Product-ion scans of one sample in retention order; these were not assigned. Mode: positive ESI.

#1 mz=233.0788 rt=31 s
84.9580 344
86.0960 63
98.9890 82
105.0421 92
110.0993 71
116.9620 121
125.9844 57
128.9879 71
134.9781 105
143.9968 126
144.9605 186
145.0115 54
146.9530 82
146.9951 54
147.9882 71
148.1098 65
162.9677 73
174.9937 75
180.9827 111
194.9514 82
197.0115 78
233.0781 999

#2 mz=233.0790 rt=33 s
84.8702 59
84.9587 138
86.9517 50
102.9697 41
105.0335 79
113.9960 60
115.0078 41
137.0591 58
140.9291 43
144.9585 60
145.0181 57
162.9681 176
177.9862 42
180.9813 50
181.0191 57
190.9608 62
196.9845 42
197.1199 50
199.0042 52
202.9667 64
215.0210 47
233.0813 999

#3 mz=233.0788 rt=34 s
84.9582 103
86.0955 70
97.9694 46
105.0326 89
116.9593 37
117.9621 40
125.9854 60
128.9881 77
139.9621 62
141.9612 44
143.9966 80
144.9579 75
163.0259 79
173.0202 66
174.9869 49
176.9393 53
176.9760 57
180.9855 151
181.0416 121
192.9848 63
208.9765 100
233.0784 999

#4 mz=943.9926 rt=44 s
115.0380 52
210.9309 42
263.1345 37
295.9629 42
304.0318 66
308.7657 58
320.9499 63
326.8686 48
427.5233 60
444.6896 56
445.9682 69
565.1770 53
565.9838 48
598.3871 48
605.8633 76
688.9309 50
732.7869 47
763.9456 50
791.8989 39
830.9227 52
895.8306 39
943.9926 999

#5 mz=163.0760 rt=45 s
75.0401 102
84.9596 772
100.9665 61
100.9905 116
105.0337 999
106.0341 75
118.0502 89
120.0227 108
125.0020 113
130.9988 97
134.9542 86
139.8645 58
141.9631 42
145.0164 194
145.0524 127
146.9384 89
149.0350 113
163.0740 595

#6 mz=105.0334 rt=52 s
95.0504 82
105.0330 999

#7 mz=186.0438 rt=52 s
80.9437 126
84.9587 999
102.9690 105
107.9497 194
113.9651 119
114.9562 241
121.9824 109
125.9396 116
131.9727 112
133.9718 122
136.9618 99
140.0663 92
140.9837 95
141.9601 224
142.1196 163
143.9553 92
147.0362 136
155.0335 119
158.9738 105
162.0022 99
162.9738 99
169.0881 204

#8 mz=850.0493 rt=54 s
210.9210 96
225.9374 93
227.9183 118
228.9127 91
233.0777 83
235.9668 88
245.9374 113
246.9212 103
248.8773 115
281.0490 123
289.9583 101
315.9358 91
397.8439 91
424.5125 91
439.9960 110
494.5044 113
513.8415 113
690.7374 88
693.9434 88
696.0026 98
747.4911 96
808.0096 999

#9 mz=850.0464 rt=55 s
155.0621 153
233.9837 74
243.9486 79
246.9216 79
248.8608 86
248.9137 119
299.9257 119
337.1253 102
339.9402 107
344.0765 97
362.9206 94
370.0564 79
467.3985 99
497.7581 122
557.4003 92
578.7454 94
620.8559 81
642.9494 89
676.9874 79
735.8353 102
808.0046 999
809.0101 252

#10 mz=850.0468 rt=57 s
132.9988 77
175.9899 107
205.9252 68
228.9086 141
250.9172 75
256.9097 93
257.9750 68
266.9277 66
323.9998 77
378.9741 75
394.0518 95
411.9384 103
454.9644 68
634.9261 81
675.9777 191
677.9979 97
723.8674 72
808.0052 999
808.9466 66
809.0025 238
810.0153 111
850.0439 103

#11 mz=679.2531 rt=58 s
106.0365 96
127.1462 46
222.8904 67
229.1010 60
243.1021 56
248.8210 67
265.1351 94
271.1827 64
316.8234 50
337.1071 999
348.8474 64
365.1346 845
366.1425 106
367.1404 104
368.1733 62
372.7512 81
399.0789 56
407.9073 60
443.1190 58
451.1078 75
478.7322 98
484.9269 69

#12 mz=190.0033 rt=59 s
84.9592 999
85.0633 110
88.9496 156
102.9708 103
112.0073 65
113.0645 83
125.9890 78
128.9856 70
129.9892 88
130.9679 80
144.9545 88
145.0181 163
146.0182 105
150.0159 83
154.9363 83
156.9760 63
160.9684 73
162.0057 70
162.9649 65
163.0073 78
164.0286 80
166.9840 178

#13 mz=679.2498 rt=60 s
105.0372 93
115.0394 93
210.9958 93
282.8687 75
324.9552 96
333.9008 99
336.8607 81
337.1107 111
338.0446 75
338.9874 120
351.9299 57
356.7937 60
365.1386 999
366.1436 338
372.0874 108
393.0131 117
400.1311 102
401.8899 93
507.0771 81
527.7388 51
619.1778 96
671.6795 72

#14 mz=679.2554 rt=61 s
124.0039 165
150.0640 133
177.9177 107
180.9600 107
206.9733 107
337.1069 452
338.9007 96
354.0406 90
358.0064 107
365.1371 999
366.1393 237
390.8405 90
422.9090 127
427.8945 139
467.4458 98
485.1290 90
493.9665 110
515.9030 93
516.3675 93
605.0640 98
606.8521 87
617.2267 139

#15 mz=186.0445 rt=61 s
84.0072 132
84.0434 147
84.9585 999
97.9665 55
102.9701 155
113.9634 317
116.9711 222
117.9786 164
127.0416 43
128.9630 107
136.9559 66
136.9961 101
139.9634 107
143.9656 107
143.9909 66
145.0160 66
148.9762 83
157.0318 150
160.9700 92
163.0545 98

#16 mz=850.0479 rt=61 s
148.9636 112
160.9704 110
185.9502 80
195.0970 96
212.9106 96
214.9537 91
229.9267 88
233.9143 88
243.9423 99
245.9345 99
248.9160 289
315.9403 99
340.8062 93
343.8051 91
423.3728 128
452.9456 93
453.9504 88
465.0232 88
635.9544 110
675.9870 171
808.0029 999
809.0080 219

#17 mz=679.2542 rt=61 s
135.0020 48
149.0629 76
210.9314 50
248.8066 60
251.9181 58
288.2068 52
312.9109 54
337.1011 338
338.1036 124
365.1348 999
366.1377 136
366.1743 52
384.9005 66
388.9677 88
414.0204 58
423.8113 64
452.8705 60
496.8736 52
503.3625 62
518.0098 66
559.8027 70
637.5521 74

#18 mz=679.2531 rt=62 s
160.9924 184
164.9196 129
178.9754 129
243.1061 98
308.9640 102
323.3198 153
337.0802 302
337.1102 556
338.1134 125
338.8323 153
349.1960 137
365.1394 999
366.1419 447
425.9957 149
466.8202 200
468.9052 172
484.3949 165
514.8193 102
563.9586 106
589.7272 141
617.0790 149
663.8702 137

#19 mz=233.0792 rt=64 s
84.9584 484
85.0950 69
92.9624 72
93.1206 52
95.0841 70
105.0347 213
115.9547 56
125.9876 93
128.9871 82
131.9237 95
143.9967 70
146.9950 98
157.9908 82
162.9686 232
163.0280 202
164.9836 72
177.0062 59
181.0378 119
193.0112 154
205.0040 61
227.0587 69
233.0808 999

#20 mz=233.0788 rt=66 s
84.9583 740
97.9655 75
100.9668 66
116.9854 69
142.0214 88
142.9993 81
143.1046 64
149.0207 69
157.9891 64
162.9657 112
163.0296 66
164.9841 62
174.8600 73
174.9890 69
187.0280 62
193.0039 99
195.9689 79
197.0011 71
203.9749 101
216.9678 84
220.8932 64
233.0813 999

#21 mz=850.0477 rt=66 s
133.9777 121
141.9996 105
198.9546 87
206.9663 78
228.9047 114
229.9240 73
241.9525 112
246.9198 135
276.8750 75
299.9332 82
339.2271 73
512.9472 82
539.0976 82
543.9694 110
555.1672 103
563.9685 126
628.0027 87
655.9811 91
807.9166 119
808.0081 999
809.0199 112
810.0153 80

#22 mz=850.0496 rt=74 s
165.9438 99
207.9172 86
212.9164 99
238.9473 83
245.9333 138
248.9192 86
281.0630 88
334.9388 106
350.9930 104
410.2240 91
470.9542 99
543.9645 153
584.0068 117
593.4000 114
599.5563 99
655.9731 96
675.9650 176
720.8946 104
754.7165 91
808.0032 999
809.0051 330
850.0537 148

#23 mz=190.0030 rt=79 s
77.0371 70
84.9587 999
97.9935 78
100.9661 82
102.9714 61
105.0358 70
116.0731 90
120.9805 74
125.9845 289
129.9753 65
131.9722 96
136.0442 104
138.9539 82
143.0044 78
144.0000 68
145.0043 84
154.0553 65
161.0141 92
162.0069 94
162.9729 279
169.0431 65
181.0355 139

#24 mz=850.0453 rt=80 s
153.9590 117
221.9517 159
227.9233 100
242.9158 134
245.9276 120
282.8667 97
342.9163 95
355.9504 95
395.2032 117
411.9319 97
492.3381 100
517.8656 125
535.2060 103
588.3059 106
638.1855 159
655.9684 150
666.7048 97
675.9798 273
789.9630 109
808.0047 999
808.9935 198
809.9908 122

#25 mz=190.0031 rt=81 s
84.9593 999
88.9529 117
101.0587 66
105.0348 74
105.9559 90
115.9619 67
116.9637 74
118.9418 67
125.9900 112
128.9435 69
130.9995 66
131.0689 67
136.9491 78
143.0037 69
143.9940 154
151.0276 152
162.9662 74
163.0279 108
163.9346 85
164.9855 69
180.9794 113
181.0367 81

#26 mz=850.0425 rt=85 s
171.9913 78
227.9223 178
228.9084 176
233.0714 74
245.9350 74
286.0106 74
307.9266 76
348.9658 86
517.9418 100
543.9722 152
558.8886 107
597.8585 105
676.0033 114
676.9844 102
692.3451 90
693.9993 88
785.9507 107
799.1961 78
807.9980 999
808.9999 157
833.6631 86
850.0435 81

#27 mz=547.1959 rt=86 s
131.0045 116
233.0433 41
233.0694 81
302.8725 53
337.1085 999
338.1042 116
339.1184 73
403.1111 45
423.0198 51
426.0486 56
441.0238 45

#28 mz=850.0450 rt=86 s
95.0099 122
184.9677 108
225.9258 135
233.0786 186
248.9180 118
272.9100 203
273.9065 125
287.0522 145
296.8503 111
299.9186 122
319.9358 149
556.9573 111
563.9719 175
578.8411 125
675.9776 395
679.0372 125
693.9869 135
707.8395 125
729.7351 118
808.0019 999
809.0045 327
850.0489 149

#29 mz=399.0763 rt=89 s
95.0507 111
100.1089 111
105.0310 105
179.0057 119
211.0624 96
215.9305 114
222.9870 108
260.9888 131
267.0566 137
269.0337 108
269.9931 122
285.8909 117
286.0764 114
287.0457 93
291.0002 134
295.8961 117
325.8700 102
337.0100 157
337.1056 999
338.1102 117
389.1061 102
399.0710 242

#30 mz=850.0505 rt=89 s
107.9648 104
175.9892 85
227.9317 107
228.9105 213
232.9170 85
233.0803 93
245.9359 234
246.9128 88
247.9335 93
256.9638 93
267.9836 91
298.9155 85
299.9271 141
339.9353 88
455.0126 123
563.9678 120
654.9922 91
675.9893 123
676.9683 93
760.3556 83
761.8563 117
808.0018 999

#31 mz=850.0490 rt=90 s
115.0362 79
144.0220 58
227.9247 101
232.9776 53
233.9698 44
245.9360 90
248.9172 75
294.8896 49
300.8945 46
347.0810 70
375.0258 47
451.9518 50
523.9518 47
537.8614 59
543.9600 44
665.8782 61
675.9854 69
693.9898 50
709.3688 53
808.0008 999
808.9946 180
850.0493 82

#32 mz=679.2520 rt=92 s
98.9684 99
174.8753 138
216.8416 78
243.1018 124
319.9378 124
337.1071 755
346.8939 92
354.9286 67
360.9442 103
364.8747 81
365.1396 999
366.1331 220
376.8632 71
381.8561 113
386.9131 131
400.9071 113
405.0000 110
478.9053 81
490.0732 156
527.7961 159
584.8543 117
622.0257 117

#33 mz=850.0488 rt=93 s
92.0323 124
105.0330 93
175.9905 114
185.9500 104
207.9270 88
226.0050 101
228.9140 88
233.0784 254
243.9353 98
246.9618 98
314.8983 93
382.9291 109
431.9637 106
562.4072 88
584.8729 104
616.0769 83
675.9995 220
686.4184 101
697.9479 88
807.9961 999
808.9796 212
809.0056 207

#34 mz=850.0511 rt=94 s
149.9723 91
167.9311 136
169.0453 108
189.9454 98
244.9258 83
246.9212 146
391.9332 103
395.0837 111
427.4020 159
456.8138 86
471.9596 88
584.4438 116
645.8014 136
660.9839 88
675.9797 101
693.9861 88
807.9324 96
808.0081 999
808.2141 86
809.0144 226
810.0120 106
814.4884 86

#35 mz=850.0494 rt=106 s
101.9925 97
153.9915 104
229.9228 99
245.9415 80
246.9248 131
277.1061 80
299.9262 104
321.9420 82
337.9603 87
471.9633 116
529.2000 99
535.1869 85
536.7890 94
586.2349 90
608.9239 90
675.9768 194
695.9904 102
720.7762 85
808.0024 999
809.0016 172
810.0232 167
850.0565 160

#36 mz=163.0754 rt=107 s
84.9579 999
102.9704 370
103.0372 122
104.9992 113
105.0334 919
106.0376 75
116.0295 119
116.9717 248
128.9897 66
129.9380 116
138.9521 86
138.9927 66
141.0976 191
143.0322 173
145.0164 63
145.9298 146
146.0797 75
163.0736 576

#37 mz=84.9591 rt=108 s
78.5099 123
84.9588 999

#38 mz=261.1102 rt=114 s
84.9584 194
89.0619 71
101.0656 93
128.9889 90
131.0145 90
143.9989 90
146.9886 109
160.9902 79
167.9140 101
185.9879 60
188.0630 87
188.9028 93
189.1680 79
207.0132 68
215.0122 90
217.9315 65
220.9728 68
240.0459 76
248.7627 65
253.0221 109
259.2083 93
261.1107 999

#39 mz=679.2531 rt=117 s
105.0324 102
163.0785 137
168.0026 102
184.9177 67
197.0210 89
208.8452 105
236.8328 131
243.9452 73
252.9498 102
255.0828 77
267.0570 70
295.1873 83
314.8708 89
337.1091 265
338.1093 386
339.1070 77
365.1360 999
366.1380 102
397.1597 67
411.8506 118
470.7156 83
486.4661 144

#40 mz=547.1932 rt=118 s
169.0185 70
197.0134 70
202.8669 75
224.8453 62
224.8985 80
233.0820 209
240.0590 75
254.9148 87
274.8487 62
293.9607 112
303.1859 65
334.7618 87
337.1063 999
338.1041 60
356.8376 97
358.9810 52
380.9590 82
400.0880 114
425.0231 119
432.0379 80
456.0197 94
458.2591 89

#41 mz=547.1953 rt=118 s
231.9221 71
232.9911 47
233.0789 211
235.0100 43
243.8912 51
267.0530 62
268.3299 43
323.0015 47
337.1048 999
337.6671 58
338.1086 167
341.9264 43
365.1519 62
366.9659 52
367.9664 52
409.4551 48
422.5031 55
433.1993 44
439.0400 47
458.0311 42
501.9827 46

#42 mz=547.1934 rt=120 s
139.0103 50
150.0610 65
179.0146 61
192.9220 52
199.9105 75
233.0741 236
262.1123 54
311.9168 56
332.9105 67
337.0573 42
337.1076 999
338.1027 100
358.8886 71
376.0421 48
383.0004 58
417.0114 83
464.8383 46
490.9482 44
491.1793 61
517.1767 61

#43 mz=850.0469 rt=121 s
132.9972 125
166.0268 105
211.9345 110
226.9335 93
227.9299 209
238.9903 122
299.9265 157
312.9763 119
336.9377 110
450.8742 93
454.6771 99
462.7192 107
522.8064 134
655.9810 122
657.5800 154
675.9771 139
686.9140 102
792.7264 99
807.9979 999
808.9813 134
840.0466 110
850.0414 218

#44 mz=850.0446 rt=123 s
164.9662 83
166.0287 85
194.9583 108
212.9103 134
228.9147 106
229.9249 97
266.9227 92
291.0537 85
315.9471 76
355.0276 104
389.9993 85
472.9534 92
542.8737 94
563.9446 106
652.2940 94
655.9832 120
670.8067 99
675.9927 131
679.8204 99
808.0065 999
809.0350 221
850.0401 251

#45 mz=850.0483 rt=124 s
162.9583 63
175.9883 87
185.9459 58
194.0150 68
200.9860 63
206.9829 66
220.9588 80
227.9254 61
228.9095 100
245.9399 60
260.9792 68
279.9646 90
287.9554 66
299.9232 60
337.9420 63
394.1560 61
403.8532 71
542.9557 65
563.9568 61
675.9753 117
807.9959 999
809.0077 133

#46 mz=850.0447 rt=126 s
143.9924 81
149.9353 70
212.9209 70
227.9269 248
233.0853 101
247.9361 83
250.9097 77
267.0116 81
317.9450 70
340.8659 97
347.9907 81
395.3716 79
472.3656 72
606.9059 74
627.3375 79
630.3226 67
645.8828 112
646.3490 85
655.9568 77
807.9976 999
809.0123 317
810.0236 151

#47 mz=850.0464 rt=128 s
185.9438 67
227.9299 116
245.9352 95
274.9744 101
276.9774 89
277.9468 65
285.0695 69
299.9287 79
324.8729 73
386.9982 91
479.1605 79
583.9710 97
664.8660 79
675.9958 134
676.9794 118
683.1782 69
702.4734 81
704.4608 67
758.1711 75
808.0034 999
810.0145 83
850.0589 79

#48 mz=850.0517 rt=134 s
112.9793 110
161.0279 116
175.9951 101
243.9389 110
256.9961 140
263.9529 107
337.9436 119
359.9461 165
379.0471 104
395.7203 113
418.9596 116
436.9340 147
470.4726 131
543.9558 156
565.9357 101
578.7690 101
658.9664 107
675.9714 140
808.0058 999
808.9315 156
809.0045 192
850.0540 153

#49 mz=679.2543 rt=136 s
173.8604 48
179.0025 70
325.0013 77
328.3899 80
337.1046 518
338.0692 56
338.1151 198
365.0797 97
365.1369 999
366.1302 65
386.3711 73
388.8614 70
389.0897 65
404.8586 87
406.0777 56
438.8876 133
472.5403 77
472.8401 56
474.8993 60
586.9907 48
599.9521 58
673.8170 63

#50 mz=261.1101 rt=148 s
99.0807 171
114.0558 135
135.0621 126
139.0710 135
141.9627 151
149.0247 143
174.0516 102
183.0178 106
197.0089 65
207.0619 167
212.9746 114
219.0178 139
225.1165 135
228.9431 86
232.1618 110
237.9963 118
242.7806 155
245.0764 188
261.1077 999

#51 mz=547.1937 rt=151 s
100.1100 42
115.9637 54
201.9974 40
220.9856 43
233.0805 202
292.8636 48
297.9764 48
337.1026 999
338.1073 149
380.1099 43
391.9983 44
498.4903 51

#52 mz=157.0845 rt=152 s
77.0021 65
111.0402 157
113.0569 94
113.9663 65
114.9829 74
115.9269 102
131.0002 102
133.9745 176
134.0216 94
141.0910 105
157.0854 999

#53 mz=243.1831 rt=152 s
81.0542 130
102.0905 443
105.0341 463
123.1159 609
133.9319 160
139.0076 170
159.0347 140
159.9702 200
161.9977 123
167.0205 143
170.0102 150
173.1217 166
176.0205 130
181.1076 150
181.9905 133
184.9741 143
185.9847 133
193.1408 913
197.0108 160
207.1532 140
215.1539 160
243.1846 999

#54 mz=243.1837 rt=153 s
84.0791 157
102.0901 999
103.0945 145
105.0343 359
113.9653 205
128.9969 145
139.0031 145
141.9654 210
145.0466 145
150.9703 145
158.9760 185
159.9703 379
160.9719 197
160.9944 157
161.9937 157
184.9731 157
193.1420 189
203.1090 173
204.0563 169
215.1501 169
239.0701 193
243.1835 717

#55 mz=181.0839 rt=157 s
84.0806 92
95.9756 47
97.9691 140
105.0360 103
107.0533 67
112.9563 48
113.9638 119
114.9474 43
119.0031 58
122.0322 47
123.0418 586
124.0458 71
124.1077 43
131.9713 80
136.0739 51
141.9604 80
153.0090 71
154.0081 82
156.9710 56
157.9535 64
159.9713 196
181.0841 999

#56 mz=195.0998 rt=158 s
77.0079 45
105.0439 61
110.9508 48
111.0227 51
123.0466 59
125.0939 50
131.9998 47
132.0403 63
135.0425 92
140.0724 50
147.0558 76
147.0996 56
153.0678 76
159.0093 66
168.0472 63
171.0063 59
173.0128 50
176.0466 54
182.9944 64
183.0161 91
184.0438 57
195.1017 999

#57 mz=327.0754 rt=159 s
108.0677 62
132.0684 59
134.0467 372
149.0701 149
175.0757 63
205.9809 45
243.9723 40
244.9637 40
247.1202 999
248.1167 111
249.1316 57
287.0533 42
327.0790 48

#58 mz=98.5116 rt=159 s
77.9897 116
78.0836 73
79.0176 110
82.9920 43
86.0079 107
87.0044 999
96.0093 637

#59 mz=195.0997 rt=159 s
81.0338 75
83.0093 143
101.0591 50
107.0484 130
117.0015 90
122.9719 72
124.0471 86
124.1015 86
131.0030 72
131.9514 61
133.0833 90
134.9743 57
135.0450 296
160.0294 83
167.0343 88
167.0722 48
172.9828 83
185.0829 81
191.0208 40
191.9979 48
195.1004 999

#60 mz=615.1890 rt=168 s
301.0745 107
337.1055 999
338.1111 190

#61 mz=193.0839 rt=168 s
82.9570 204
95.0459 178
105.0333 178
107.0710 223
123.9556 229
132.0447 318
134.0598 216
139.0061 267
146.9700 216
149.9914 210
150.0133 496
150.0916 375
151.9500 210
163.1104 159
164.9853 159
166.0867 356
169.0716 223
174.0888 363
181.0730 496
187.0267 165
190.9472 223
193.0835 999

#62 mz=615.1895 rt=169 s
301.0735 162
337.1060 999
338.1080 205

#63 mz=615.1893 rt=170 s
226.0461 44
301.0804 90
335.2177 52
337.1058 999
338.1090 263
613.3478 146

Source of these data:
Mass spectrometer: maXis
Run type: blank
Study: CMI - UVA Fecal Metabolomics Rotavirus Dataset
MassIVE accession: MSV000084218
